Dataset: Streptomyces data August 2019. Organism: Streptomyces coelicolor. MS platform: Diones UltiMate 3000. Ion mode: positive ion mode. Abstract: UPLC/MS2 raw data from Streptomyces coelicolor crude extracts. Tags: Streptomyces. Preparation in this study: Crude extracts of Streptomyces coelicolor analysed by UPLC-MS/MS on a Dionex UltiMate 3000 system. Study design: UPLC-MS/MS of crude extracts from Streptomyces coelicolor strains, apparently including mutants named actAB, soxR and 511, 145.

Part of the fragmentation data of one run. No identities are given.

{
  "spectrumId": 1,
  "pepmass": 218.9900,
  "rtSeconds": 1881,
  "moz": [69.0890, 72.1038, 154.9419, 172.9528, 190.9650],
  "abundance": [6, 5, 23, 100, 50]
}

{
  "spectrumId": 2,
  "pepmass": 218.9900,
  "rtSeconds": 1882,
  "moz": [53.9748, 134.9370, 134.9474, 154.9421, 172.9527, 190.9632, 208.9716],
  "abundance": [5, 7, 5, 28, 100, 47, 6]
}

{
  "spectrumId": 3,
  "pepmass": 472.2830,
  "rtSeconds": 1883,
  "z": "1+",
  "moz": [105.0449, 175.0875, 177.0660, 264.1976, 280.1924, 408.2267, 456.1819],
  "abundance": [3, 16, 100, 18, 7, 12, 4]
}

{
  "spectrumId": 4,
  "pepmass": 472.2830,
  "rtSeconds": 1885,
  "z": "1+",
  "moz": [175.0870, 177.0660, 181.9697, 207.0528, 223.0872, 264.1959],
  "abundance": [20, 100, 3, 4, 5, 19]
}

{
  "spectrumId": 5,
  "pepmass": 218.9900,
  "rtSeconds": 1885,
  "moz": [154.9426, 166.1557, 172.9531, 190.9635],
  "abundance": [36, 7, 100, 62]
}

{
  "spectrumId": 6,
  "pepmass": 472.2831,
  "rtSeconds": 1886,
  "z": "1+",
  "moz": [69.9939, 122.9362, 125.0316, 175.0868, 177.0660, 264.1963, 280.1920, 357.1233, 408.2281, 422.9785],
  "abundance": [3, 3, 3, 17, 100, 19, 13, 3, 4, 4]
}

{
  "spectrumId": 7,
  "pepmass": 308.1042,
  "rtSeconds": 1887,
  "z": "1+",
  "moz": [60.0613, 67.9789, 104.8527, 123.0329, 147.0651, 160.7966, 220.9071, 233.8617, 249.8949, 308.1024],
  "abundance": [7, 7, 8, 8, 12, 9, 34, 8, 7, 100]
}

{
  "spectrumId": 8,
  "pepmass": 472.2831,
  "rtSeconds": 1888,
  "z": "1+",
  "moz": [71.0435, 147.8405, 175.0870, 177.0660, 216.7957, 264.1970, 280.1907, 350.0227, 408.2315],
  "abundance": [3, 4, 7, 100, 3, 19, 15, 4, 4]
}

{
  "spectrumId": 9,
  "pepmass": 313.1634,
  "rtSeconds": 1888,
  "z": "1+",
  "moz": [50.0780, 57.0709, 113.0179, 136.9427, 241.1044, 266.9129, 272.2669, 276.2140, 313.1619],
  "abundance": [3, 4, 3, 3, 18, 6, 19, 4, 100]
}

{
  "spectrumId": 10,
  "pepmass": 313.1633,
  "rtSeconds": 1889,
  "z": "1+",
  "moz": [221.9986, 241.1061, 248.9008, 266.9116, 272.2658, 313.1621],
  "abundance": [3, 15, 5, 5, 16, 100]
}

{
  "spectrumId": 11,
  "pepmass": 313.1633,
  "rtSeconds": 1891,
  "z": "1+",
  "moz": [62.9507, 153.9589, 156.0610, 173.8478, 220.9049, 241.1048, 249.9550, 266.9113, 272.2663, 313.1620],
  "abundance": [3, 3, 3, 3, 3, 14, 3, 4, 13, 100]
}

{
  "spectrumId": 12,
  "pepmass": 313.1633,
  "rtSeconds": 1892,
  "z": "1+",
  "moz": [85.1022, 125.0983, 241.1051, 266.9114, 272.2662, 313.1619],
  "abundance": [2, 3, 13, 4, 17, 100]
}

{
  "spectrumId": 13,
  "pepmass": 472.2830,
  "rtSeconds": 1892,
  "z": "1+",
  "moz": [61.9977, 88.0411, 136.0276, 177.0660, 186.8440, 191.9470, 258.1005, 264.1963, 343.0565, 348.9800],
  "abundance": [5, 6, 5, 100, 6, 6, 6, 13, 6, 6]
}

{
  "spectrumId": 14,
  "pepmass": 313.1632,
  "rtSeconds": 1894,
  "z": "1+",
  "moz": [107.8718, 147.0814, 192.9113, 241.1054, 248.8998, 272.2667, 313.1620],
  "abundance": [2, 2, 2, 13, 3, 14, 100]
}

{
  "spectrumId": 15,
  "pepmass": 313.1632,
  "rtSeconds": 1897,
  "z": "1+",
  "moz": [70.9199, 71.0870, 129.9284, 241.1055, 248.9007, 266.9118, 272.2668, 313.1619],
  "abundance": [2, 2, 3, 17, 7, 4, 13, 100]
}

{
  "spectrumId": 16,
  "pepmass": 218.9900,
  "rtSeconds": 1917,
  "moz": [86.0649, 154.9422, 172.9525, 190.9634],
  "abundance": [5, 20, 100, 56]
}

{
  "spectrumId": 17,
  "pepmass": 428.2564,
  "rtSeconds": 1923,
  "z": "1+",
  "moz": [113.1452, 139.8165, 188.0820, 274.1325, 288.2864, 308.1385, 410.2440, 428.2552],
  "abundance": [4, 4, 9, 4, 4, 15, 100, 80]
}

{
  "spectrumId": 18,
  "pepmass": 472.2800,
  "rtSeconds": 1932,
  "moz": [52.0424, 58.9510, 177.0662, 264.1955, 280.1893],
  "abundance": [5, 5, 100, 14, 11]
}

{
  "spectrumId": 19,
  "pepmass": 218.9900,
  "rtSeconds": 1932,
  "moz": [53.9163, 58.9869, 154.9413, 172.9526, 190.9642, 192.0451],
  "abundance": [5, 4, 24, 100, 50, 6]
}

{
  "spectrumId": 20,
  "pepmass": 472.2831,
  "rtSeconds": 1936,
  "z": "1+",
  "moz": [56.0687, 128.1170, 153.1194, 175.0873, 177.0660, 264.1963],
  "abundance": [3, 3, 3, 14, 100, 17]
}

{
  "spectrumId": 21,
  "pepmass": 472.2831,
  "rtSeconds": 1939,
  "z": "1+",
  "moz": [99.9658, 126.1629, 175.0864, 177.0660, 264.1956, 264.2216, 280.1905, 290.9557, 361.3356, 408.2285],
  "abundance": [3, 3, 12, 100, 16, 3, 4, 3, 3, 7]
}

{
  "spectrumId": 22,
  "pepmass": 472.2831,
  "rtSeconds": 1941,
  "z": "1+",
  "moz": [116.0986, 175.0874, 177.0660, 252.9435, 264.1959, 280.1910, 295.2642, 361.3341],
  "abundance": [2, 11, 100, 3, 18, 4, 3, 3]
}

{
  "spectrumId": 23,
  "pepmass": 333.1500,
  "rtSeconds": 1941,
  "moz": [220.9771, 226.0735, 229.0977, 241.0972, 255.1135, 283.1080, 301.1167, 317.1330],
  "abundance": [6, 9, 18, 72, 6, 100, 8, 4]
}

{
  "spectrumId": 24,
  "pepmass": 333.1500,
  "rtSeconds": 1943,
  "moz": [97.9562, 226.0752, 229.0981, 240.0907, 241.0977, 255.1121, 283.1077, 301.1190, 309.2714],
  "abundance": [4, 7, 17, 6, 85, 7, 100, 23, 5]
}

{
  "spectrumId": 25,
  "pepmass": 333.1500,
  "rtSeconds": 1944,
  "moz": [59.0128, 102.9458, 226.2037, 229.0980, 235.8625, 240.0885, 241.0970, 249.2734, 255.1115, 283.1078],
  "abundance": [4, 4, 4, 20, 4, 6, 58, 4, 5, 100]
}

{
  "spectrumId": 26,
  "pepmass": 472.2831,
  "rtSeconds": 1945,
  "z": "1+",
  "moz": [87.0443, 172.8160, 175.0868, 177.0659, 264.1963, 280.1909, 333.1208],
  "abundance": [3, 3, 14, 100, 21, 4, 3]
}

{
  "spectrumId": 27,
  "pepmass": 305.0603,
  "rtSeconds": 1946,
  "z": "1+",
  "moz": [119.9102, 144.0444, 162.0219, 189.9090, 253.8820, 305.0587],
  "abundance": [5, 100, 10, 6, 21, 7]
}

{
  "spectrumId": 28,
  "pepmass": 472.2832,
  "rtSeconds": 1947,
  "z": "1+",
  "moz": [68.9829, 113.9686, 175.0871, 177.0660, 264.1960, 280.1917, 408.2275, 440.2559, 447.5110],
  "abundance": [3, 3, 17, 100, 22, 4, 5, 5, 3]
}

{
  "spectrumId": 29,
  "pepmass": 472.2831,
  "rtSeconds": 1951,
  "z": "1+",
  "moz": [71.9274, 175.0872, 177.0660, 264.1971, 280.1913],
  "abundance": [3, 14, 100, 19, 3]
}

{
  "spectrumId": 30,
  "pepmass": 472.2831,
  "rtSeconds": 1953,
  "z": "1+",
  "moz": [67.9916, 118.9457, 132.0911, 175.0872, 177.0659, 241.8853, 264.1963, 280.1906, 408.2278, 426.0547],
  "abundance": [2, 3, 4, 17, 100, 3, 13, 4, 3, 3]
}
